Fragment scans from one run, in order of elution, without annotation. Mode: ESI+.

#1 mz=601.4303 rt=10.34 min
**Major, above 40% of base peak** 59.0490; 117.0906
**Moderate, 10-40%** 57.0333; 175.1326; 186.1241; 215.1449; 233.1738
**Minor, below 10%** 81.0312; 89.0596; 99.0798; 115.0751; 118.0947; 176.1354; 244.1678; 291.2167

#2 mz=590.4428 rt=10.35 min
**Major, above 40% of base peak** 59.0489; 117.0904; 175.1330
**Moderate, 10-40%** 115.0746; 233.1751
**Minor, below 10%** 57.0331; 60.0523; 87.0432; 99.0805; 108.0865; 118.0937; 133.0860; 137.1059; 146.1117; 176.1353; 204.1531; 291.2140; 291.2225; 349.2598

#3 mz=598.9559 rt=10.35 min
**Major, above 40% of base peak** 59.0490; 117.0908; 175.1324
**Moderate, 10-40%** 57.0331; 115.0749; 186.1240; 233.1744; 291.2150
**Minor, below 10%** 45.0336; 81.0311; 99.0808; 101.0976; 118.0936; 124.0797; 133.0859; 176.1329; 204.1541; 215.1444; 244.1659; 349.2556

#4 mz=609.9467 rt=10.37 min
**Major, above 40% of base peak** 59.0490; 117.0911
**Moderate, 10-40%** 57.0332; 175.1335; 186.1243; 215.1450; 233.1761; 244.1675; 273.1879
**Minor, below 10%** 57.0695; 81.0310; 89.0601; 99.0808; 102.0679; 115.0752; 118.0951; 133.0856; 176.1295; 220.1527; 291.2162; 302.2069

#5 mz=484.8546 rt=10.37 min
**Major, above 40% of base peak** 57.0333; 99.0796; 157.1221
**Moderate, 10-40%** 59.0491; 81.0311; 115.0754; 117.0902; 158.1255; 177.1186; 206.1406; 215.1638
**Minor, below 10%** 58.0370; 81.0688; 97.0674; 100.0839; 101.0958; 159.1366; 175.1331; 186.1247; 233.1727; 235.1605; 273.2067; 283.1720; 315.1910; 331.2638; 371.2395; 411.2761; 429.2839

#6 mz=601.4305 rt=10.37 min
**Major, above 40% of base peak** 59.0492; 117.0910; 175.1335
**Moderate, 10-40%** 99.0807; 186.1248; 215.1448; 233.1755; 244.1662
**Minor, below 10%** 57.0335; 60.0531; 81.0309; 87.0439; 89.0605; 101.0959; 102.0675; 108.0864; 115.0749; 118.0953; 133.0858; 157.1204; 176.1360; 220.1561; 251.1980; 291.2155; 389.2483; 447.2964

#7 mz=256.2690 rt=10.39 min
**Major, above 40% of base peak** 57.0698; 88.0757; 102.0915
**Moderate, 10-40%** 55.0542; 69.0697; 71.0857; 74.0602; 116.1067
**Minor, below 10%** 57.0332; 71.0491; 72.0444; 81.0700; 83.0858; 85.1015; 95.0859; 100.0759; 130.1227

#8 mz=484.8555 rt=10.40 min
**Major, above 40% of base peak** 57.0332; 157.1223
**Moderate, 10-40%** 59.0487; 81.0304; 99.0805; 115.0750; 117.0901; 177.1185; 206.1394; 215.1644
**Minor, below 10%** 81.0699; 158.1251; 233.1744; 235.1626; 273.2075; 371.2448; 429.2810

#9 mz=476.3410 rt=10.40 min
**Major, above 40% of base peak** 57.0333; 59.0491; 99.0801; 157.1218
**Moderate, 10-40%** 81.0310; 115.0748; 117.0911; 175.1325; 215.1647; 233.1750
**Minor, below 10%** 81.0691; 101.0961; 118.0938; 158.1256; 177.1197; 291.2164; 371.2404; 429.2844

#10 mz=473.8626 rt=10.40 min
**Major, above 40% of base peak** 57.0333; 59.0489; 117.0907; 157.1222
**Moderate, 10-40%** 99.0805; 115.0755; 175.1318; 215.1656; 233.1746
**Minor, below 10%** 81.0306; 81.0700; 101.0967; 158.1250; 249.0515; 273.2097; 353.2316; 371.2400; 371.2566

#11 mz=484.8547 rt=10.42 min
**Major, above 40% of base peak** 57.0333; 157.1221
**Moderate, 10-40%** 59.0490; 81.0310; 99.0802; 115.0761; 117.0912; 177.1190; 206.1407; 215.1634
**Minor, below 10%** 81.0694; 101.0965; 158.1270; 175.1324; 206.1519; 233.1743; 235.1628; 273.2080; 315.1876; 353.2276; 371.2356; 429.2806

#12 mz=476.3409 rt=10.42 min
**Major, above 40% of base peak** 57.0335; 59.0489; 157.1220
**Moderate, 10-40%** 81.0312; 99.0804; 115.0750; 117.0912; 158.1254; 175.1344; 215.1652; 233.1735
**Minor, below 10%** 81.0702; 100.0842; 101.0973; 159.1373; 176.1363; 177.1182; 249.0552; 273.2066; 295.1863; 371.2381; 429.2820

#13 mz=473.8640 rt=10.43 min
**Major, above 40% of base peak** 57.0335; 59.0492; 99.0804; 117.0907; 157.1222
**Moderate, 10-40%** 115.0760; 158.1246; 175.1330; 215.1632; 233.1740; 249.0522; 249.0597
**Minor, below 10%** 81.0329; 81.0700; 101.0958; 177.1214; 215.1802; 291.2217; 371.2411; 429.2899

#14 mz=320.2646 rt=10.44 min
**Major, above 40% of base peak** 198.1857
**Moderate, 10-40%** 91.0541; 124.1126; 164.1069
**Minor, below 10%** 98.0964; 141.1274; 199.1867

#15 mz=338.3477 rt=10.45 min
**Major, above 40% of base peak** 83.0852; 95.0861; 97.1009; 100.0755; 111.1171; 321.3163; 338.3504
**Moderate, 10-40%** 57.0693; 69.0698; 86.0598; 86.0994; 93.0707; 97.0642; 105.0692; 108.0444; 109.1017; 111.0800; 114.0906; 121.1009; 123.1149; 124.1642; 125.0947; 125.1300; 128.1094; 135.1155; 163.1500; 198.1850; 303.3063

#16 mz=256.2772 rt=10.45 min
**Major, above 40% of base peak** 57.0699; 88.0757; 102.0916
**Moderate, 10-40%** 55.0542; 74.0606; 116.1069; 130.1230
**Minor, below 10%** 71.0866; 81.0693; 83.0868; 86.0616; 95.0853; 97.1014; 100.0759; 114.0914; 214.2147

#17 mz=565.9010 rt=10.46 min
**Major, above 40% of base peak** 87.0440
**Moderate, 10-40%** 59.0490; 200.1216; 203.1270
**Minor, below 10%** 88.0472; 117.0916; 175.1320; 229.1427; 261.1714

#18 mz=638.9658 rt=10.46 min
**Major, above 40% of base peak** 59.0489; 117.0906
**Moderate, 10-40%** 57.0333; 175.1326; 186.1241; 215.1450; 233.1748; 244.1662; 273.1874
**Minor, below 10%** 81.0310; 99.0795; 115.0746; 176.1353; 291.2151; 302.2077

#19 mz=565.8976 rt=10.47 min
**Major, above 40% of base peak** 87.0441
**Moderate, 10-40%** 59.0491; 200.1206; 203.1310; 229.1425
**Minor, below 10%** 88.0479; 117.0903; 175.1336; 233.1805

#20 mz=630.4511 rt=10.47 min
**Major, above 40% of base peak** 59.0490; 117.0909; 175.1328
**Moderate, 10-40%** 186.1240; 215.1443; 233.1743; 244.1669
**Minor, below 10%** 57.0336; 60.0522; 81.0325; 89.0601; 99.0811; 101.0951; 115.0753; 118.0951; 133.0860; 176.1358; 204.1528; 291.2183; 313.1993; 389.2608

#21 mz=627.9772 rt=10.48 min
**Major, above 40% of base peak** 59.0490; 117.0905; 175.1328
**Moderate, 10-40%** 57.0331; 186.1244; 215.1449; 233.1746
**Minor, below 10%** 87.0437; 89.0591; 99.0803; 101.0960; 102.0672; 115.0752; 118.0938; 133.0859; 176.1314; 177.1124; 204.1560; 234.1789; 244.1666; 291.2154; 349.2573; 407.3131

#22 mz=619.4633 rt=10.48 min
**Major, above 40% of base peak** 59.0490; 117.0907; 175.1328
**Moderate, 10-40%** 99.0803; 204.1535; 233.1747
**Minor, below 10%** 57.0336; 57.0700; 87.0433; 101.0959; 108.0865; 115.0757; 118.0938; 146.1121; 176.1361; 291.2148

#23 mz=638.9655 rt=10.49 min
**Major, above 40% of base peak** 59.0492; 117.0912; 175.1329
**Moderate, 10-40%** 57.0337; 115.0748; 186.1244; 215.1440; 233.1747; 244.1650; 273.1896
**Minor, below 10%** 81.0304; 89.0597; 99.0809; 118.0945; 133.0854; 157.1225; 176.1376; 177.1151; 204.1603; 220.1535; 291.2134; 302.2073; 313.1996; 331.2261; 447.2924; 487.3210; 638.9683

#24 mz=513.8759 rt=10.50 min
**Major, above 40% of base peak** 57.0334; 59.0487; 99.0809; 157.1223; 206.1387
**Moderate, 10-40%** 81.0309; 101.0969; 115.0751; 117.0910; 158.1246; 177.1180; 215.1624; 233.1716; 235.1627; 264.1799; 273.2046
**Minor, below 10%** 97.0660; 100.0832; 118.0936; 159.1392; 175.1349; 216.1755; 331.2442; 371.2393; 372.2680; 429.2187; 429.2835; 487.3230

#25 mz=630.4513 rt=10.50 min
**Major, above 40% of base peak** 59.0489; 117.0911; 175.1333
**Moderate, 10-40%** 57.0337; 186.1241; 215.1449; 233.1749; 244.1660; 291.2157
**Minor, below 10%** 71.0841; 81.0307; 87.0445; 89.0589; 99.0810; 115.0752; 118.0933; 124.0808; 133.0860; 146.0940; 157.1031; 157.1212; 176.1362; 177.1119; 220.1517; 273.1881; 331.2097; 389.2500; 505.3290

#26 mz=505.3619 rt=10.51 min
**Major, above 40% of base peak** 57.0333; 99.0805; 117.0903; 157.1225
**Moderate, 10-40%** 59.0493; 81.0308; 101.0958; 115.0741; 158.1257; 175.1317; 177.1180; 215.1631; 233.1749
**Minor, below 10%** 55.0538; 81.0697; 97.0638; 100.0836; 159.1383; 216.1711; 234.1800; 273.2054; 277.0806; 295.1901; 331.2498; 371.2416; 429.2804

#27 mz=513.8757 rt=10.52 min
**Major, above 40% of base peak** 57.0333; 157.1222
**Moderate, 10-40%** 59.0492; 99.0799; 115.0747; 117.0905; 177.1183; 206.1398; 215.1653
**Minor, below 10%** 81.0304; 81.0696; 101.0961; 158.1248; 175.1320; 233.1732; 235.1614; 273.2089; 429.2843

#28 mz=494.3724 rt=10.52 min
**Major, above 40% of base peak** 57.0334; 59.0491; 117.0908
**Moderate, 10-40%** 99.0803; 115.0756; 157.1220; 175.1326; 233.1758
**Minor, below 10%** 101.0954; 108.0868; 118.0949; 176.1367

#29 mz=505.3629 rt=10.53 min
**Major, above 40% of base peak** 57.0333; 59.0491; 99.0804; 157.1224
**Moderate, 10-40%** 81.0313; 115.0750; 117.0911; 158.1254; 175.1332; 177.1190; 215.1642; 233.1747
**Minor, below 10%** 58.0368; 81.0703; 101.0962; 116.0784; 206.1405; 216.1668; 291.2149; 295.1854; 353.2271; 371.2390; 429.2806

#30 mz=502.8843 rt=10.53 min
**Major, above 40% of base peak** 57.0333; 59.0489; 99.0804; 117.0910; 157.1223
**Moderate, 10-40%** 115.0749; 175.1322; 215.1645; 233.1739
**Minor, below 10%** 81.0314; 81.0694; 101.0957; 158.1253; 177.1197; 206.1396; 273.2073; 291.2148; 501.3795

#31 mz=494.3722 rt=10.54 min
**Major, above 40% of base peak** 57.0334; 59.0490; 117.0909
**Moderate, 10-40%** 99.0805; 115.0751; 157.1221; 175.1330; 233.1744
**Minor, below 10%** 118.0940

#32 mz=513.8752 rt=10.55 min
**Major, above 40% of base peak** 57.0335; 157.1223
**Moderate, 10-40%** 59.0492; 81.0311; 99.0802; 115.0757; 177.1188; 206.1395; 215.1647; 235.1616
**Minor, below 10%** 81.0704; 117.0911; 158.1249; 175.1334; 233.1739; 264.1812; 273.2055; 429.2778

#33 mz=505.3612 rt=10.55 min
**Major, above 40% of base peak** 57.0334; 59.0490; 99.0810; 157.1225
**Moderate, 10-40%** 81.0315; 115.0750; 117.0906; 158.1257; 175.1337; 177.1186; 215.1632; 233.1745
**Minor, below 10%** 58.0366; 81.0699; 100.0842; 101.0960; 206.1419; 273.2047; 371.2411; 429.2811

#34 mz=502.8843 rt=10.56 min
**Major, above 40% of base peak** 57.0333; 59.0491; 157.1219
**Moderate, 10-40%** 99.0804; 115.0755; 117.0908; 175.1331; 215.1646; 233.1753
**Minor, below 10%** 81.0316; 81.0705; 101.0976; 158.1254; 206.1384; 273.2039; 291.2161; 371.2452

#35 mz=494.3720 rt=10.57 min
**Major, above 40% of base peak** 57.0334; 59.0490; 117.0910
**Moderate, 10-40%** 99.0804; 115.0753; 157.1217; 175.1328; 233.1759
**Minor, below 10%** 118.0942

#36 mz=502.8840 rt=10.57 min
**Major, above 40% of base peak** 57.0334; 59.0491; 99.0805; 117.0904; 157.1219
**Moderate, 10-40%** 101.0958; 115.0756; 158.1263; 175.1333; 215.1640; 233.1737
**Minor, below 10%** 58.0363; 81.0318; 81.0690; 177.1186; 291.2132; 429.2845

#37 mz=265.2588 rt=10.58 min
**Major, above 40% of base peak** 55.0539; 69.0696; 81.0708; 83.0854; 93.0706; 95.0860; 97.1015; 111.0803; 121.0992; 149.1327; 247.2463
**Moderate, 10-40%** 79.0556; 91.0538; 97.0641; 99.0811; 105.0393; 107.0867; 109.1009; 111.1179; 117.0715; 118.1321; 119.0851; 125.0998; 133.0677; 135.1150; 150.1348; 159.0861; 248.2463

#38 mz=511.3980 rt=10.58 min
**Major, above 40% of base peak** 57.0335; 99.0802; 157.1222
**Moderate, 10-40%** 59.0488; 115.0759; 117.0907; 175.1326; 177.1187; 206.1388; 215.1643; 233.1759
**Minor, below 10%** 81.0308; 81.0705; 89.0601; 100.0830; 101.0976; 158.1257; 235.1630; 273.2052; 447.3503

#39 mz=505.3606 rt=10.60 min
**Major, above 40% of base peak** 57.0335; 59.0491; 99.0807; 157.1223
**Moderate, 10-40%** 81.0310; 98.9839; 101.0952; 115.0752; 117.0907; 158.1244; 175.1331; 177.1185; 206.1404; 215.1637; 233.1748
**Minor, below 10%** 70.0665; 81.0694; 100.0901; 127.0371; 216.1691; 235.1605; 291.2128; 325.1818; 332.2548; 353.2247; 371.2375; 411.2671; 429.2787

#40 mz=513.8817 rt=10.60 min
**Major, above 40% of base peak** 57.0335; 99.0809; 157.1227
**Moderate, 10-40%** 59.0489; 81.0293; 101.0947; 115.0750; 117.0912; 177.1184; 206.1392; 215.1647; 233.1755; 371.2427
**Minor, below 10%** 58.0366; 81.0699; 100.0836; 158.1252; 159.1461; 175.1330; 175.1398; 235.1580; 264.1844; 273.2043; 291.2155; 331.2475; 411.2920; 429.2883; 487.3275

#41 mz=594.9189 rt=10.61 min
**Major, above 40% of base peak** 87.0437
**Moderate, 10-40%** 59.0490; 117.0905; 200.1220; 203.1274; 593.4074
**Minor, below 10%** 88.0475; 101.0594; 145.0869; 175.1358; 229.1443; 233.1752; 258.1644; 261.1671

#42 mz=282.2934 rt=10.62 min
**Major, above 40% of base peak** 55.0541; 57.0698; 69.0697; 83.0856; 97.1014
**Moderate, 10-40%** 67.0542; 71.0855; 79.0542; 81.0699; 85.1013; 86.0602; 93.0699; 95.0854; 97.0651; 100.0759; 107.0858; 109.1013; 111.0811; 111.1173; 114.0913; 121.1012; 128.1068; 135.1167; 149.1324; 247.2418; 265.2522
**Minor, below 10%** 55.0176; 72.0811

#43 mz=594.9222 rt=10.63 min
**Major, above 40% of base peak** 87.0439
**Moderate, 10-40%** 59.0485; 101.0593; 117.0909; 200.1211; 203.1262; 593.4030
**Minor, below 10%** 89.0588; 133.0864; 175.1319; 175.1377; 204.1338; 229.1461; 487.3242

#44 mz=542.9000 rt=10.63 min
**Major, above 40% of base peak** 57.0332; 59.0488; 99.0799; 157.1223; 206.1405
**Moderate, 10-40%** 81.0318; 89.0597; 101.0961; 115.0748; 117.0905; 158.1254; 175.1322; 177.1189; 215.1658; 233.1740; 235.1597
**Minor, below 10%** 81.0699; 100.0835; 133.0850; 264.1803; 264.1912; 291.2234; 293.2029; 331.2465; 359.2045; 371.2407; 429.2792; 527.3926

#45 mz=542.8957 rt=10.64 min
**Major, above 40% of base peak** 57.0333; 157.1220; 206.1402
**Moderate, 10-40%** 59.0490; 99.0807; 115.0754; 117.0909; 177.1185; 215.1638; 235.1611
**Minor, below 10%** 58.0369; 81.0307; 81.0696; 101.0963; 158.1260; 175.1317; 216.1689; 233.1746; 264.1795; 273.2036; 371.2436

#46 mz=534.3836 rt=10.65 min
**Major, above 40% of base peak** 57.0333; 59.0491; 99.0803; 157.1222
**Moderate, 10-40%** 81.0307; 115.0751; 117.0910; 158.1265; 175.1322; 177.1192; 206.1399; 215.1642; 233.1743
**Minor, below 10%** 100.0834; 101.0968; 235.1606; 273.2069; 291.2155; 291.2240; 295.1916; 353.2285; 371.2371; 429.2884

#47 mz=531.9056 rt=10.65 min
**Major, above 40% of base peak** 57.0333; 59.0489; 99.0806; 117.0911; 157.1220
**Moderate, 10-40%** 115.0752; 175.1330; 215.1647; 233.1750
**Minor, below 10%** 81.0313; 81.0696; 101.0959; 158.1266; 177.1185; 206.1393; 273.2048; 291.2151; 371.2420

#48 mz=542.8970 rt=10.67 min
**Major, above 40% of base peak** 57.0333; 59.0490
**Moderate, 10-40%** 99.0805; 157.1220; 177.1190; 206.1397; 215.1640; 235.1604
**Minor, below 10%** 81.0309; 115.0758; 117.0907; 233.1747; 264.1818

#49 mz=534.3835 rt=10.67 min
**Major, above 40% of base peak** 57.0333; 59.0489; 157.1221
**Moderate, 10-40%** 81.0309; 99.0806; 115.0755; 117.0907; 175.1326; 177.1195; 206.1400; 215.1641; 233.1748
**Minor, below 10%** 58.0364; 101.0965; 158.1256; 235.1613; 371.2414; 429.2842

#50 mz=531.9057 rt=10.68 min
**Major, above 40% of base peak** 57.0333; 59.0490; 157.1226
**Moderate, 10-40%** 99.0807; 115.0754; 117.0913; 175.1330; 215.1646; 233.1751
**Minor, below 10%** 81.0309; 81.0697; 101.0964; 158.1264; 177.1189; 206.1403; 273.2058; 291.2147

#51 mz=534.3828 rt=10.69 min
**Major, above 40% of base peak** 57.0334; 59.0490; 157.1220
**Moderate, 10-40%** 81.0312; 99.0804; 115.0754; 117.0910; 175.1320; 177.1188; 206.1402; 215.1646; 233.1740
**Minor, below 10%** 58.0364; 81.0697; 101.0957; 158.1253; 273.2074; 371.2404; 429.2851

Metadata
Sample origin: Salinispora arenicola
Mass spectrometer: QToF Bruker Impact 2
Sample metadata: strain: SH-78; material: culture extract; time: 14 days; medium: A1 solid agar medium; extract: ethyl acetate; setting: solid culture
Dataset: Salinispora Arenicola Culture Solide 14 jours Acetate
